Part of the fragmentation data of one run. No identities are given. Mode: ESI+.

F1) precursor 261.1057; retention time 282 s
#Product m/z|int
88.075|5
112.990|10
130.999|100
132.004|6
149.010|44
166.975|11
167.021|7
168.972|6
214.212|16
259.116|4

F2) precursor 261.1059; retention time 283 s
#Product m/z|int
82.943|3
83.061|3
98.973|5
110.070|7
112.989|8
130.999|100
134.993|3
149.009|37
166.972|5
167.021|12
186.985|3
214.213|9
223.042|6
261.109|10

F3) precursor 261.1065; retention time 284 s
#Product m/z|int
74.930|4
82.979|4
104.055|4
110.071|7
112.989|3
131.000|100
149.009|44
166.974|7
167.020|14
184.988|10
223.044|3
259.186|4

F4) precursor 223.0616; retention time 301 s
#Product m/z|int
131.001|10
176.989|7
190.023|9
191.002|77
192.004|24
192.997|11
207.033|62
208.033|13
209.014|100
210.013|21
211.013|8

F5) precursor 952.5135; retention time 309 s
#Product m/z|int
72.080|6
84.080|5
86.094|27
87.051|6
91.053|6
103.053|6
110.070|10
119.045|4
120.078|72
129.100|16
130.062|10
133.083|12
136.073|100
137.076|12
159.087|17
177.110|5
199.177|17
201.120|9
212.097|19
226.113|9
227.171|10
228.130|7
243.133|7
250.116|5
251.098|8
257.085|7
267.144|8
278.109|5
279.093|9
297.187|6
311.165|7
325.179|6
612.781|9
613.284|7
774.852|7
952.521|9

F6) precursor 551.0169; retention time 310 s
#Product m/z|int
73.027|20
80.052|25
87.042|17
89.058|97
90.060|9
102.065|42
113.057|7
115.071|5
117.089|6
124.079|31
131.067|9
133.083|100
134.086|8
137.061|6
144.075|28
146.090|18
155.095|5
159.100|5
166.086|30
168.102|8
174.070|11
175.088|6
177.109|54
188.101|10
196.081|8
221.134|16
233.066|8
283.163|5
309.188|5
349.175|7
393.199|10
419.218|6
435.212|6
437.226|12
481.248|7
525.282|10

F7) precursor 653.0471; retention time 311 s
#Product m/z|int
73.027|21
80.053|18
87.043|16
89.057|62
102.065|51
113.057|9
117.089|6
124.078|47
131.068|9
133.083|100
134.086|6
144.074|24
146.092|25
155.096|13
157.086|5
166.088|17
168.104|10
175.094|5
177.110|56
178.111|8
188.099|13
199.088|5
199.123|4
210.111|6
221.134|22
232.125|6
254.135|7
349.171|8
375.195|5
393.203|5
419.221|5
437.225|9
481.257|6
525.279|6
567.287|6
569.300|8

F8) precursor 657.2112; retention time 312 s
#Product m/z|int
58.043|4
73.026|13
80.053|14
87.042|16
89.057|79
102.065|24
110.070|7
111.072|4
117.090|6
120.077|4
124.078|22
131.070|7
133.084|100
134.085|7
136.074|4
137.060|4
143.065|5
144.073|24
146.091|17
155.095|12
165.082|4
166.087|14
168.104|6
174.069|5
177.108|32
188.099|8
190.116|5
221.133|8
232.126|7
240.105|4
265.160|5
349.182|5
393.204|4
481.248|4
537.286|4
569.304|6

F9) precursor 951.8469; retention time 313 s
#Product m/z|int
70.064|5
86.096|18
102.054|7
110.071|9
119.049|9
120.080|69
121.082|8
129.102|14
130.064|9
136.075|100
137.077|10
143.118|6
159.091|14
170.060|7
174.090|4
199.180|24
201.124|10
212.104|10
226.118|6
227.174|5
228.134|4
233.091|5
250.120|5
257.094|4
263.102|5
267.147|6
279.097|6
297.191|7
302.098|5
311.169|5
325.184|5
603.271|5
612.789|5
718.829|5
774.872|5
789.343|7

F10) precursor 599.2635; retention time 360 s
#Product m/z|int
142.940|16
311.128|100
312.130|18
313.126|6
329.138|3
599.265|7

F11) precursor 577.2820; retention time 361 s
#Product m/z|int
142.939|25
311.127|100
312.130|17
313.124|5
329.137|6

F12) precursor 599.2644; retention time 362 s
#Product m/z|int
142.939|19
144.936|3
311.128|100
312.133|19
313.125|6
329.138|6
599.259|5

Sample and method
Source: Homo sapiens
Instrument: maXis
Sample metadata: extract: methanol; method: Vials; material: saliva; time: time point 3
Dataset: SEED - Saliva Metabolomics
